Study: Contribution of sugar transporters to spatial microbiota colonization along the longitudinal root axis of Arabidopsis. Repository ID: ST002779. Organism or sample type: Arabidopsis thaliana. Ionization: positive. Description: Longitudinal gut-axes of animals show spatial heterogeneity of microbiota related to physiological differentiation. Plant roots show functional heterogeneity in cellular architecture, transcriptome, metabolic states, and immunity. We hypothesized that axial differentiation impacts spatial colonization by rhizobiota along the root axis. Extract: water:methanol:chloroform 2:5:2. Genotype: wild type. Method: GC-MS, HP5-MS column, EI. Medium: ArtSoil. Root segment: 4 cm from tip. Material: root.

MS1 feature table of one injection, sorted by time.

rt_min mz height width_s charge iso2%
19.85 415.052 2.6e4 2 1 31
19.85 326.983 1.8e4 2 1 26
19.85 325.001 1.5e4 2 1 -
19.85 296.116 1.4e4 2 - -
19.85 209.038 1.4e4 2 - -
19.85 265.035 1.2e4 2 - -
19.85 577.146 1.1e4 2 1 46
19.85 399.020 1.1e4 2 - -
19.85 460.971 9.8e3 2 - -
19.85 475.021 9.3e3 2 1 38
19.85 339.053 8.7e3 2 - -
19.85 489.074 7.3e3 2 - -
19.85 284.058 6.7e3 2 - -
19.85 458.991 6.5e3 2 - -
19.85 534.993 6.3e3 2 - -
19.85 368.621 5.8e3 2 - -
19.85 651.169 5.3e3 2 - -
19.85 248.999 5.0e3 2 - -
19.85 400.021 5.0e3 2 - -
19.85 384.982 3.8e3 1 - -
19.85 340.053 3.8e3 1 - -
19.85 473.041 3.7e3 1 - -
19.85 266.035 3.6e3 2 - -
19.85 353.106 3.4e3 1 - -
19.85 653.167 3.2e3 1 - -
19.85 225.063 7.2e3 2 - -
19.85 433.100 7.2e3 2 - -
19.85 652.168 4.1e3 1 - -
19.85 487.093 3.3e3 1 - -
19.86 197.072 1.0e4 3 1 -
19.89 284.135 1.6e4 2 1 11
19.99 239.244 3.1e3 3 1 -
20.04 117.041 5.1e3 2 - -
20.05 314.145 3.1e3 2 - -
20.13 217.101 7.1e3 2 - -
20.23 221.092 1.8e4 2 1 15
20.23 295.113 1.0e4 2 1 -
20.23 355.082 4.4e3 4 1 26
20.23 209.037 3.2e3 24 - -
20.23 369.134 8.0e3 2 1 24
20.33 356.175 3.5e3 2 1 -
20.34 399.343 3.8e3 2 1 9
20.34 133.019 3.7e3 8 - -
20.37 209.037 3.3e3 7 - -
20.38 327.036 3.0e3 5 - -
20.40 243.121 3.8e3 1 - -
20.41 242.105 1.2e4 2 - -
20.41 314.146 9.2e3 2 1 12
20.41 450.226 4.6e3 2 1 26
20.41 217.102 1.0e4 10 1 -
20.42 133.021 3.2e3 2 - -
20.43 348.173 4.6e3 1 1 18
20.43 209.040 3.6e3 3 - -
20.46 185.123 1.4e4 2 1 -
20.46 71.087 3.7e3 2 1 -
20.46 243.131 8.0e3 2 - -
20.46 331.167 6.1e3 2 - -
20.46 319.167 4.5e3 2 1 20
20.46 103.059 4.4e3 2 - -
20.46 205.110 3.8e3 2 - -
20.46 83.088 3.0e3 2 - -
20.46 217.111 2.0e4 2 1 12
20.46 204.106 1.1e4 2 - -
20.46 169.074 1.1e4 2 1 -
20.46 271.127 1.0e4 2 1 13
20.46 129.074 5.5e3 2 - -
20.46 117.040 3.0e3 4 - -
20.47 189.082 3.0e3 2 - -
20.54 327.036 4.0e3 6 - -
20.55 217.111 2.0e4 2 1 12
20.55 494.239 6.8e3 1 1 -
20.55 169.073 5.8e3 2 1 -
20.55 271.126 4.5e3 2 1 20
20.55 333.152 3.1e3 2 - -
20.55 243.130 3.2e3 2 - -
20.59 191.007 4.0e3 24 - -
20.60 129.041 1.1e4 2 - -
20.60 440.419 5.2e3 2 1 9
20.60 117.040 2.1e4 2 1 7
20.60 361.180 1.5e4 2 1 18
20.60 217.109 1.2e4 2 - -
20.60 425.395 1.2e4 2 1 10
20.60 145.073 3.3e3 1 - -
20.60 218.115 3.2e3 3 - -
20.61 129.072 4.4e3 3 - -
20.61 205.105 3.5e3 4 - -
20.62 319.167 3.5e3 3 1 13
20.62 133.019 4.6e3 14 - -
20.63 415.052 2.0e4 2 1 27
20.63 267.011 1.8e4 2 1 20
20.63 369.134 1.8e4 2 1 25
20.63 401.000 1.7e4 2 1 28
20.63 399.021 7.4e3 2 1 -
20.63 460.971 6.5e3 2 1 34
20.63 205.060 4.6e3 2 - -
20.63 133.052 4.1e3 1 - -
20.63 359.077 3.7e3 2 1 -
20.63 225.054 3.7e3 3 1 -
20.63 413.071 3.5e3 2 - -
20.63 145.090 3.5e3 2 - -
20.63 207.164 3.4e3 3 - -
20.63 507.120 3.3e3 2 1 -
20.63 325.000 1.1e4 2 1 -
20.63 265.034 8.0e3 3 - -
20.63 279.081 6.5e3 2 - -
20.63 339.052 6.1e3 2 1 -
20.63 475.022 5.9e3 2 1 -
20.63 577.145 4.9e3 2 - -
20.63 534.991 4.5e3 2 1 38
20.63 327.985 4.1e3 1 - -
20.63 458.990 3.9e3 2 - -
20.63 131.070 3.6e3 1 - -
20.63 248.998 3.3e3 5 - -
20.63 578.145 3.1e3 2 - -
20.63 328.978 3.0e3 2 - -
20.63 489.075 4.7e3 2 1 34
20.71 133.024 4.0e3 1 - -
20.73 217.106 1.0e4 8 - -
20.73 361.180 9.1e3 2 1 19
20.73 204.106 9.7e3 2 - -
20.73 218.112 3.0e3 5 - -
20.76 327.042 4.0e3 4 - -
20.84 361.180 1.5e4 2 1 18
20.84 217.106 1.4e4 6 - -
20.84 271.127 3.8e3 2 1 -
20.84 218.115 4.1e3 1 - -
20.85 133.019 4.1e3 7 - -
20.86 327.043 3.9e3 4 - -
20.86 327.038 3.8e3 3 - -
20.89 217.104 1.2e4 5 - -
20.89 361.180 1.1e4 2 - -
20.89 312.130 4.6e3 2 1 -
20.90 169.074 3.5e3 2 1 13
20.90 218.112 3.0e3 2 - -
20.91 267.022 3.0e3 2 - -
20.91 327.037 4.3e3 2 - -
20.96 133.019 4.9e3 2 - -
20.96 169.073 7.1e3 2 1 11
20.96 271.125 5.7e3 2 1 15
20.96 450.225 3.7e3 3 - -
20.96 319.167 3.4e3 2 - -
20.97 243.130 4.5e3 3 1 -
20.99 205.102 3.4e3 1 - -
21.00 295.113 9.7e3 2 1 19
21.00 267.016 3.5e3 10 - -
21.00 221.092 1.5e4 2 1 15
21.00 369.134 6.6e3 2 - -
21.00 327.031 4.3e3 1 - -
21.01 133.020 4.4e3 1 - -
21.03 133.023 4.2e3 2 - -
21.06 205.107 3.1e3 4 - -
21.07 133.019 5.2e3 3 - -
21.07 133.050 3.2e3 3 - -
21.07 271.127 1.2e4 2 1 14
21.07 169.073 1.2e4 2 1 10
21.07 243.130 8.1e3 2 - -
21.07 332.173 6.8e3 2 - -
21.07 450.225 4.1e3 2 - -
21.07 103.060 4.1e3 3 - -
21.07 189.081 3.5e3 2 1 -
21.07 191.097 7.1e3 3 1 12
21.07 129.074 7.0e3 3 - -
21.07 129.040 5.0e3 3 - -
21.07 319.167 4.8e3 2 1 -
21.07 117.042 4.7e3 3 - -
21.07 331.166 4.0e3 2 - -
21.07 73.126 3.2e3 3 1 -
21.08 117.039 4.1e3 2 1 29
21.08 267.278 3.2e3 3 1 -
21.09 327.041 4.6e3 1 - -
21.10 267.275 3.1e3 1 - -
21.13 327.038 5.0e3 5 - -
21.21 133.019 4.7e3 6 - -
21.23 267.016 3.3e3 10 - -
21.28 218.114 3.4e3 9 - -
21.29 218.116 5.1e3 2 - -
21.29 204.106 2.9e4 2 1 9
21.29 239.099 1.5e4 2 1 6
21.29 189.082 4.3e3 2 1 -
21.29 169.073 3.5e3 2 1 17
21.29 119.051 3.4e3 2 1 -
21.29 179.075 5.0e3 2 - -
21.29 331.166 3.4e3 2 - -
21.29 319.167 3.4e3 3 1 18
21.30 133.023 5.6e3 7 - -
21.31 327.038 5.3e3 8 - -
21.34 133.019 5.1e3 5 - -
21.36 415.052 1.3e4 2 - -
21.36 339.051 4.9e3 2 1 -
21.36 475.022 4.0e3 2 1 -
21.36 489.075 3.9e3 2 1 34
21.36 371.133 3.4e3 2 - -
21.36 225.052 3.3e3 5 - -
21.36 327.980 3.0e3 3 - -
21.36 295.113 2.5e4 2 1 19
21.36 267.012 1.5e4 2 1 -
21.36 401.001 1.3e4 2 1 -
21.36 369.134 1.3e4 2 - -
21.36 326.981 1.1e4 3 - -
21.36 324.999 8.7e3 3 1 -
